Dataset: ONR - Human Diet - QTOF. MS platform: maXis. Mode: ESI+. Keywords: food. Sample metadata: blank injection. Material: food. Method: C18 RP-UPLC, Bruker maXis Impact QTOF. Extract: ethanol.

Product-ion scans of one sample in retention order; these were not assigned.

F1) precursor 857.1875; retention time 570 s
184.0739 12 / 283.0218 8 / 355.0742 4 / 356.0692 4 / 673.6120 4 / 855.2077 18 / 857.1891 100

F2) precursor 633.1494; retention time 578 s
167.0520 1 / 223.0632 3 / 224.0641 1 / 225.0525 1 / 266.9946 1 / 268.9944 1 / 286.0131 1 / 287.0062 2
299.0599 2 / 301.0636 2 / 341.0161 1 / 343.0184 2 / 355.0641 2 / 356.0706 2 / 357.0678 5 / 358.0735 1
360.0260 1 / 373.1036 1 / 431.0878 1 / 631.3849 1 / 631.5788 1 / 633.1509 100

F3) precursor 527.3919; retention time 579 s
184.8890 5 / 524.6031 4 / 527.3922 100

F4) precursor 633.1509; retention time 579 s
149.0452 1 / 223.0631 2 / 224.0629 2 / 225.0489 1 / 226.0428 1 / 266.9991 1 / 268.9916 1 / 283.0490 1
287.0078 1 / 299.0627 2 / 343.0117 1 / 355.0681 2 / 356.0681 2 / 357.0664 6 / 358.0654 2 / 359.0781 1
361.0281 2 / 371.0969 1 / 630.5876 1 / 631.4271 1 / 631.5255 1 / 633.1504 100

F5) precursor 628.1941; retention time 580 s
73.0464 11 / 167.0557 7 / 223.0650 48 / 224.0642 8 / 225.0481 11 / 226.0420 6 / 267.0016 14 / 281.0512 18
285.0116 23 / 286.0086 14 / 299.0621 28 / 300.0617 10 / 341.0167 13 / 355.0695 100 / 356.0720 33 / 357.0657 26
359.0291 16 / 360.0310 8 / 371.0977 15 / 429.0855 13 / 431.0876 6 / 625.0377 12

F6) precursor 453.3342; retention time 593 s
119.0003 4 / 121.0150 9 / 137.0092 13 / 153.0056 7 / 155.0175 4 / 171.0130 11 / 187.0366 100 / 188.0387 4
413.2678 10 / 453.3391 10

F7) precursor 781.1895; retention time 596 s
184.0741 100 / 185.0773 4 / 299.0548 3 / 341.0143 4 / 577.5280 4 / 597.4994 4 / 599.5110 6 / 601.5204 7
602.5247 3 / 723.4932 5 / 725.5013 4 / 778.5444 4 / 781.1874 75

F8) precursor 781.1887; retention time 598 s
146.9832 7 / 184.0735 100 / 185.0773 6 / 186.0853 4 / 190.9031 3 / 206.0190 4 / 355.0724 3 / 356.0702 3
357.0721 3 / 597.4908 6 / 599.5020 5 / 601.5201 6 / 723.4951 4 / 725.5043 3 / 726.5265 3 / 781.1906 54

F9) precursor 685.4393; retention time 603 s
197.0753 7 / 284.8148 6 / 299.0627 6 / 313.2776 7 / 685.4354 100

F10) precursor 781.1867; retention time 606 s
146.9812 7 / 184.0735 53 / 203.0435 2 / 206.0198 5 / 224.0649 3 / 225.0486 2 / 281.0502 2 / 355.0683 5
356.0706 5 / 357.0669 4 / 358.0715 3 / 361.0298 3 / 365.2404 2 / 389.2993 2 / 392.3034 2 / 431.0833 3
447.1218 2 / 597.4769 2 / 601.5167 3 / 781.1866 100

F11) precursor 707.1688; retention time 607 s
223.0650 2 / 224.0641 1 / 225.0390 1 / 281.0539 1 / 287.0079 1 / 299.0598 2 / 301.0624 1 / 343.0153 1
355.0688 3 / 356.0720 3 / 357.0683 4 / 358.0681 1 / 359.0300 1 / 359.0621 1 / 361.0296 1 / 371.1002 1
372.1053 1 / 373.0945 1 / 430.0811 1 / 431.0862 2 / 447.1167 1 / 707.1688 100

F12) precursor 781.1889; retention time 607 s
146.9829 1 / 184.0743 16 / 223.0616 2 / 267.0013 1 / 281.0533 1 / 282.0538 1 / 283.0469 1 / 285.0078 1
297.0785 1 / 299.0605 1 / 300.0668 1 / 301.0605 2 / 355.0706 3 / 356.0703 2 / 357.0711 5 / 358.0678 2
359.0296 2 / 361.0243 2 / 372.1016 1 / 373.1017 1 / 505.0993 1 / 781.1884 100

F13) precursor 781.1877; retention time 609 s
184.0728 4 / 223.0655 2 / 281.0523 2 / 283.0500 1 / 285.0137 1 / 287.0067 1 / 299.0633 3 / 300.0642 2
301.0622 1 / 341.0208 1 / 355.0701 5 / 356.0732 4 / 357.0691 4 / 358.0695 1 / 359.0284 1 / 360.0299 1
361.0287 1 / 371.1005 1 / 372.1044 1 / 373.0999 1 / 431.0858 1 / 781.1872 100

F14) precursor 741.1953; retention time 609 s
147.0654 23 / 149.0450 43 / 167.0556 20 / 221.0849 21 / 225.0430 21 / 239.0953 27 / 281.0509 62 / 282.0524 16
285.0101 10 / 299.0619 100 / 300.0632 23 / 301.0591 13 / 341.0181 33 / 342.0198 10 / 344.9781 14 / 355.0706 27
359.0287 54 / 360.0295 17 / 361.0288 11 / 415.0368 35 / 416.0379 14 / 429.0893 13

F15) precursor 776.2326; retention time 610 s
184.0736 13 / 223.0637 31 / 224.0651 7 / 225.0439 8 / 266.9989 8 / 281.0516 19 / 285.0096 18 / 297.0833 10
299.0628 33 / 300.0619 9 / 341.0191 15 / 355.0707 100 / 356.0709 35 / 357.0682 20 / 359.0296 29 / 360.0285 9
371.1019 34 / 372.1011 11 / 373.0944 7 / 429.0894 21 / 430.0898 8 / 445.1209 8

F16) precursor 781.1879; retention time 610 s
73.0469 1 / 184.0736 1 / 223.0648 2 / 224.0645 1 / 281.0519 1 / 285.0110 1 / 299.0631 3 / 300.0636 1
301.0606 1 / 341.0186 1 / 355.0698 5 / 356.0699 3 / 357.0689 5 / 358.0677 1 / 359.0290 2 / 360.0307 1
361.0272 1 / 371.1009 1 / 372.1018 1 / 373.0984 1 / 431.0863 1 / 781.1878 100

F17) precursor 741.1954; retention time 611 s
147.0658 23 / 149.0451 41 / 167.0559 20 / 221.0842 22 / 225.0433 21 / 239.0954 29 / 281.0515 67 / 282.0521 17
285.0104 10 / 299.0620 100 / 300.0629 28 / 301.0605 14 / 341.0184 33 / 342.0187 11 / 344.9774 16 / 355.0698 25
359.0286 52 / 360.0291 15 / 361.0271 10 / 415.0366 34 / 416.0382 13 / 429.0880 15

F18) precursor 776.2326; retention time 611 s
149.0452 8 / 184.0732 7 / 223.0642 30 / 225.0454 8 / 267.0002 10 / 281.0512 21 / 285.0100 16 / 297.0825 11
299.0621 36 / 300.0628 9 / 341.0186 17 / 355.0702 100 / 356.0714 32 / 357.0695 19 / 359.0292 27 / 360.0305 9
371.1013 32 / 372.1015 11 / 373.0971 8 / 429.0902 20 / 430.0898 9 / 445.1203 9

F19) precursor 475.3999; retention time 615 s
80.9458 6 / 121.0139 83 / 122.0145 11 / 137.0085 100 / 138.0092 9 / 139.0063 7 / 153.0036 65 / 154.0015 7
155.0177 26 / 156.0246 6 / 171.0141 74 / 173.0103 20 / 205.1092 17 / 221.1067 8 / 223.1184 30 / 239.0935 6
239.1159 12 / 391.3100 11 / 392.3097 6 / 473.3520 22 / 473.3918 8 / 475.4039 14

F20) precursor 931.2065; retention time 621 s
184.0697 2 / 223.0590 3 / 287.0012 2 / 299.0593 2 / 305.9843 2 / 355.0673 3 / 356.0743 2 / 361.0258 2
432.0841 3 / 929.2218 8 / 931.2046 100

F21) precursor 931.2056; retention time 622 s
184.0715 3 / 223.0665 2 / 281.0499 2 / 299.0654 3 / 355.0717 3 / 356.0728 2 / 357.0693 3 / 359.0287 2
431.0814 2 / 929.2253 7 / 931.2053 100

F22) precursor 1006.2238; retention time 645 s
184.0768 5 / 355.0703 9 / 357.0643 9 / 1003.2369 5 / 1006.2256 100

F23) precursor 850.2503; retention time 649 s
223.0648 30 / 225.0435 10 / 281.0498 18 / 283.0512 6 / 285.0128 13 / 297.0803 8 / 299.0636 20 / 341.0174 12
342.0159 7 / 355.0702 100 / 356.0706 37 / 357.0675 22 / 359.0334 27 / 371.1015 32 / 372.1053 16 / 373.0894 10
415.0330 9 / 429.0903 23 / 430.0927 8 / 431.0774 9 / 446.1230 9 / 847.6179 6

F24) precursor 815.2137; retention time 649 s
149.0441 14 / 184.0741 100 / 221.0852 14 / 239.0942 15 / 267.0052 7 / 281.0526 27 / 282.0521 8 / 285.0069 10
299.0619 32 / 300.0582 13 / 341.0181 8 / 355.0707 57 / 356.0703 23 / 357.0692 10 / 359.0295 11 / 400.9856 7
415.0364 10 / 419.0007 7 / 529.3450 9 / 811.5999 18 / 812.6089 19 / 813.6103 18

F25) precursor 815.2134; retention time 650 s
149.0436 14 / 167.0549 15 / 184.0744 70 / 221.0846 36 / 225.0431 10 / 239.0964 31 / 266.9993 9 / 281.0517 33
285.0095 20 / 299.0602 56 / 300.0612 13 / 341.0132 8 / 344.9749 11 / 355.0709 100 / 356.0722 45 / 357.0622 18
359.0324 21 / 415.0360 19 / 417.0368 9 / 811.6012 15 / 812.6105 17 / 813.6096 11

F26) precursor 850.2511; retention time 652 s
223.0638 22 / 225.0450 6 / 266.9995 6 / 281.0510 14 / 285.0086 12 / 297.0837 8 / 299.0630 24 / 300.0626 7
341.0189 13 / 355.0702 100 / 356.0710 32 / 357.0687 18 / 359.0290 22 / 360.0307 9 / 371.1014 34 / 372.1009 13
373.0967 8 / 429.0891 24 / 430.0895 10 / 431.0867 6 / 445.1200 10 / 446.1200 6

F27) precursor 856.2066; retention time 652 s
223.0636 7 / 224.0647 4 / 225.0560 4 / 285.0094 5 / 287.0077 4 / 299.0655 7 / 300.0643 5 / 301.0598 5
343.0178 4 / 355.0702 21 / 356.0694 18 / 357.0680 22 / 358.0689 9 / 359.0273 4 / 360.0288 4 / 361.0269 6
371.1037 6 / 372.1031 7 / 373.0973 8 / 431.0869 6 / 432.0860 3 / 856.2064 100

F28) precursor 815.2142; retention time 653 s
73.0468 8 / 147.0656 12 / 149.0449 20 / 167.0556 12 / 221.0845 28 / 225.0433 16 / 239.0953 34 / 240.0966 9
266.9997 12 / 281.0515 30 / 282.0524 8 / 285.0103 21 / 299.0617 50 / 300.0627 12 / 301.0602 7 / 341.0187 13
344.9766 7 / 355.0703 100 / 356.0708 35 / 357.0684 19 / 359.0288 21 / 415.0374 17

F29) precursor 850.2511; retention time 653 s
223.0635 20 / 266.9994 6 / 281.0513 15 / 285.0105 13 / 297.0825 9 / 299.0623 24 / 300.0629 7 / 341.0177 13
342.0191 5 / 355.0703 100 / 356.0709 33 / 357.0687 19 / 359.0294 24 / 360.0302 8 / 361.0270 5 / 371.1016 32
372.1018 12 / 373.0952 8 / 429.0892 23 / 430.0888 10 / 431.0876 5 / 445.1207 10

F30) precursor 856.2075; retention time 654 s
223.0645 6 / 281.0504 3 / 285.0089 4 / 299.0628 6 / 300.0620 4 / 301.0599 5 / 343.0170 3 / 355.0708 16
356.0716 16 / 357.0685 18 / 358.0695 8 / 359.0284 5 / 360.0293 5 / 361.0266 5 / 371.1007 5 / 372.1023 5
373.0991 6 / 374.0992 3 / 429.0881 3 / 430.0903 3 / 431.0878 5 / 856.2075 100

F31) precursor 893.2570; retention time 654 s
149.0449 10 / 221.0845 9 / 223.0642 15 / 225.0431 6 / 239.0948 10 / 281.0508 15 / 285.0101 10 / 297.0838 6
299.0620 25 / 341.0185 14 / 355.0703 100 / 356.0706 34 / 357.0681 20 / 359.0289 25 / 360.0283 8 / 371.1017 24
372.1021 8 / 415.0371 8 / 429.0883 24 / 430.0897 10 / 431.0878 7 / 445.1194 11

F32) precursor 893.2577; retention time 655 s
149.0453 7 / 221.0852 9 / 223.0641 16 / 239.0953 12 / 281.0518 15 / 285.0099 10 / 297.0840 7 / 299.0624 26
300.0627 7 / 341.0196 13 / 355.0702 100 / 356.0707 32 / 357.0688 20 / 359.0295 27 / 360.0310 8 / 371.1018 27
372.1038 9 / 415.0378 10 / 429.0884 26 / 430.0896 10 / 431.0872 7 / 445.1203 9

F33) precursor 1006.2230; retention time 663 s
225.0635 8 / 356.0900 9 / 357.0671 12 / 374.0999 9 / 1006.2219 100

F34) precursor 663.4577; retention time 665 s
109.0981 5 / 155.1081 7 / 171.0139 8 / 383.1448 6 / 439.2057 16 / 440.2029 7 / 475.3814 5 / 495.2676 100
496.2671 39 / 497.2779 11 / 551.3273 47 / 552.3312 33 / 607.3873 27 / 608.4037 11 / 660.5565 7 / 661.4498 6
663.4544 15

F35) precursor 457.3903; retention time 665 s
121.0135 95 / 122.0135 12 / 123.0103 6 / 123.0388 5 / 137.0085 100 / 138.0064 11 / 138.1262 10 / 139.0047 5
153.0035 41 / 154.0052 7 / 155.0206 28 / 166.1227 9 / 171.0135 33 / 172.0155 11 / 184.1331 5 / 239.1164 6
268.2961 5 / 270.3129 12 / 271.3178 8 / 391.3117 9 / 408.4254 5 / 455.3343 25

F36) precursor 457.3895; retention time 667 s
118.9969 16 / 121.0133 77 / 121.1008 6 / 122.0130 12 / 122.9918 12 / 123.0102 9 / 137.0091 100 / 138.0107 16
138.1258 8 / 138.9871 6 / 139.0736 7 / 153.0027 73 / 154.0043 7 / 154.9979 7 / 155.0182 27 / 166.1219 9
171.0135 83 / 172.0156 7 / 173.0126 7 / 223.1176 14 / 270.3175 11 / 455.3336 40

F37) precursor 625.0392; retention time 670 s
393.9713 2 / 475.9936 2 / 477.9899 4 / 540.0063 11 / 558.0163 3 / 622.0289 100 / 623.0316 19

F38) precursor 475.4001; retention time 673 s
118.9987 6 / 121.0133 100 / 122.0133 14 / 123.0101 7 / 137.0083 81 / 138.0085 11 / 139.0055 10 / 139.0241 6
153.0029 66 / 154.0049 10 / 155.0170 18 / 171.0144 64 / 205.1072 14 / 221.1008 8 / 223.1181 17 / 224.1170 5
239.1123 10 / 373.2921 6 / 391.3036 13 / 392.3089 5 / 473.3398 15 / 475.3972 13

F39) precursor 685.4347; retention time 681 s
171.0132 6 / 195.0982 6 / 599.5280 6 / 683.3867 7 / 683.5364 11 / 685.4368 100

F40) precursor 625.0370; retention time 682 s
393.9709 3 / 475.9944 2 / 477.9898 4 / 540.0065 11 / 558.0171 3 / 622.0288 100 / 623.0317 20

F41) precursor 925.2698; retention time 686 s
223.0643 19 / 266.9990 6 / 281.0522 13 / 285.0107 12 / 297.0829 7 / 299.0632 22 / 300.0620 7 / 341.0181 15
355.0703 100 / 356.0714 33 / 357.0685 21 / 359.0293 25 / 360.0286 7 / 361.0272 6 / 371.1017 38 / 372.1017 14
373.0973 10 / 429.0886 33 / 430.0894 15 / 431.0904 8 / 445.1211 12 / 446.1193 8

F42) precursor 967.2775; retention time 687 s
221.0841 8 / 223.0639 18 / 225.0446 8 / 239.0948 12 / 281.0522 15 / 285.0107 8 / 299.0608 21 / 341.0191 16
355.0696 100 / 356.0704 32 / 357.0678 20 / 359.0282 31 / 361.0276 8 / 371.1017 39 / 372.0992 10 / 373.0963 8
415.0339 8 / 429.0891 56 / 430.0881 23 / 431.0868 17 / 445.1165 16 / 446.1206 6

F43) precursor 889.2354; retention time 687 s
147.0656 14 / 149.0449 24 / 167.0553 16 / 221.0839 33 / 225.0439 30 / 239.0947 50 / 281.0503 25 / 285.0106 18
299.0614 49 / 300.0635 12 / 341.0186 48 / 342.0202 13 / 355.0700 100 / 356.0704 41 / 357.0667 21 / 359.0287 67
360.0287 25 / 361.0265 13 / 415.0356 13 / 429.0887 69 / 430.0891 32 / 431.0880 17

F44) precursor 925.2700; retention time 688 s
223.0642 19 / 225.0452 5 / 281.0520 12 / 285.0101 12 / 297.0825 8 / 299.0627 23 / 300.0637 6 / 341.0182 14
342.0191 6 / 355.0703 100 / 356.0713 33 / 357.0682 20 / 359.0289 26 / 360.0300 9 / 371.1017 42 / 372.1030 17
373.0975 10 / 429.0893 35 / 430.0901 15 / 431.0883 10 / 445.1199 16 / 446.1229 7

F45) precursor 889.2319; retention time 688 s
147.0663 16 / 149.0445 19 / 167.0553 10 / 221.0843 36 / 225.0437 35 / 239.0956 41 / 240.0965 10 / 281.0509 26
285.0096 18 / 299.0619 47 / 300.0643 13 / 341.0186 40 / 342.0199 10 / 355.0694 100 / 356.0703 35 / 357.0668 20
359.0287 59 / 360.0297 17 / 415.0385 12 / 429.0887 57 / 430.0896 20 / 431.0880 16

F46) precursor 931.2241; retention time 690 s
223.0656 6 / 281.0488 5 / 299.0636 9 / 301.0608 6 / 355.0716 22 / 356.0706 25 / 357.0689 34 / 358.0692 14
359.0304 9 / 359.0681 9 / 361.0289 10 / 371.1028 8 / 372.1019 6 / 373.0984 14 / 374.0963 6 / 375.0951 5
429.0952 7 / 430.0904 8 / 431.0886 13 / 432.0866 8 / 929.2266 100 / 931.2269 84

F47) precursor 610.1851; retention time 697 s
73.0479 10 / 147.0651 13 / 149.0455 19 / 167.0547 9 / 221.0846 31 / 222.0853 8 / 239.0953 35 / 240.0964 6
267.0000 21 / 281.0505 22 / 285.0109 43 / 286.0116 9 / 299.0627 35 / 300.0624 9 / 355.0700 100 / 356.0707 40
357.0689 23 / 358.0678 6 / 400.9857 15 / 415.0378 8 / 417.0327 6 / 418.9980 9

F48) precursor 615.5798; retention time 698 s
149.0435 7 / 221.0858 9 / 222.0875 5 / 223.0830 5 / 239.0968 6 / 241.0954 8 / 267.0010 4 / 281.0536 8
285.0110 8 / 287.0085 6 / 299.0630 6 / 301.0597 5 / 355.0700 8 / 356.0717 14 / 357.0700 32 / 358.0701 11
359.0667 5 / 402.9820 6 / 559.5214 9 / 560.5208 5 / 613.5529 9 / 615.5807 100

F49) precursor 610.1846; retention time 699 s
73.0474 15 / 147.0659 14 / 149.0448 20 / 167.0561 12 / 221.0839 31 / 222.0862 6 / 239.0954 34 / 240.0953 8
266.9993 19 / 281.0504 21 / 282.0529 7 / 285.0098 35 / 286.0103 9 / 299.0619 36 / 300.0604 8 / 344.9792 7
355.0700 100 / 356.0713 37 / 357.0686 24 / 400.9849 16 / 415.0378 9 / 418.9964 10

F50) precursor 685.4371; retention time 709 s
685.4360 100 / 685.6041 1

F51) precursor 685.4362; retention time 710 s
685.4363 100

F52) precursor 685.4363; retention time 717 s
685.4361 100

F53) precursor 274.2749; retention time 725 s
70.0654 5 / 106.0857 18 / 230.1380 6 / 230.2500 6 / 254.2497 5 / 256.2608 12 / 274.2726 100

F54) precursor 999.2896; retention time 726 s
149.0458 6 / 223.0631 24 / 239.0951 6 / 281.0522 22 / 297.0871 7 / 298.0865 6 / 299.0623 20 / 300.0619 9
341.0187 16 / 342.0159 6 / 355.0699 100 / 356.0707 40 / 357.0680 23 / 359.0284 26 / 371.1019 59 / 372.1027 20
373.0980 15 / 429.0887 34 / 430.0877 17 / 445.1184 20 / 446.1205 11 / 503.1036 7

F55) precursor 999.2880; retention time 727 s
223.0627 16 / 267.0013 7 / 281.0494 14 / 285.0134 8 / 297.0833 13 / 299.0580 24 / 300.0616 13 / 341.0143 14
355.0715 100 / 356.0690 36 / 357.0663 28 / 359.0280 33 / 360.0277 12 / 361.0290 9 / 371.1029 46 / 372.1013 20
373.0970 15 / 429.0892 40 / 430.0895 14 / 431.0894 12 / 445.1188 16 / 446.1225 8

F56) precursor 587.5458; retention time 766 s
115.9618 6 / 123.0411 4 / 137.0555 4 / 158.9645 4 / 177.0896 4 / 197.0771 8 / 543.4133 5 / 585.4500 5
585.5182 6 / 587.5511 100

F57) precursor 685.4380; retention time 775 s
683.4139 5 / 685.4371 100

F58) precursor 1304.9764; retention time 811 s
602.0220 4 / 622.0270 15 / 623.0284 4 / 681.9523 3 / 683.9528 26 / 684.9683 3 / 685.9466 9 / 701.9605 100
702.9630 17 / 703.9599 45 / 704.9644 5 / 711.9586 20 / 713.9568 10 / 724.9778 4 / 1304.9677 18

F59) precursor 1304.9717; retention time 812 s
622.0257 14 / 683.9537 31 / 684.9566 10 / 685.9478 15 / 701.9606 100 / 702.9630 12 / 703.9586 55 / 704.9623 8
711.9532 24 / 712.9673 5 / 713.9496 12 / 1304.9579 21

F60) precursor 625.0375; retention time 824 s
393.9712 2 / 455.9872 2 / 475.9950 2 / 477.9901 4 / 540.0069 12 / 558.0170 4 / 622.0289 100 / 623.0319 19

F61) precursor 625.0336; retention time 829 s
393.9713 3 / 455.9879 2 / 475.9940 3 / 477.9891 5 / 540.0059 12 / 558.0166 4 / 622.0284 100 / 623.0314 19

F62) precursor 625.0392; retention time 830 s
393.9710 2 / 455.9877 2 / 475.9946 2 / 477.9897 5 / 540.0060 11 / 558.0172 4 / 622.0285 100 / 623.0314 19

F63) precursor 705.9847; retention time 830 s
84.9606 6 / 539.9923 4 / 602.0159 17 / 622.0315 5 / 644.0094 100 / 645.0114 17 / 705.9802 28
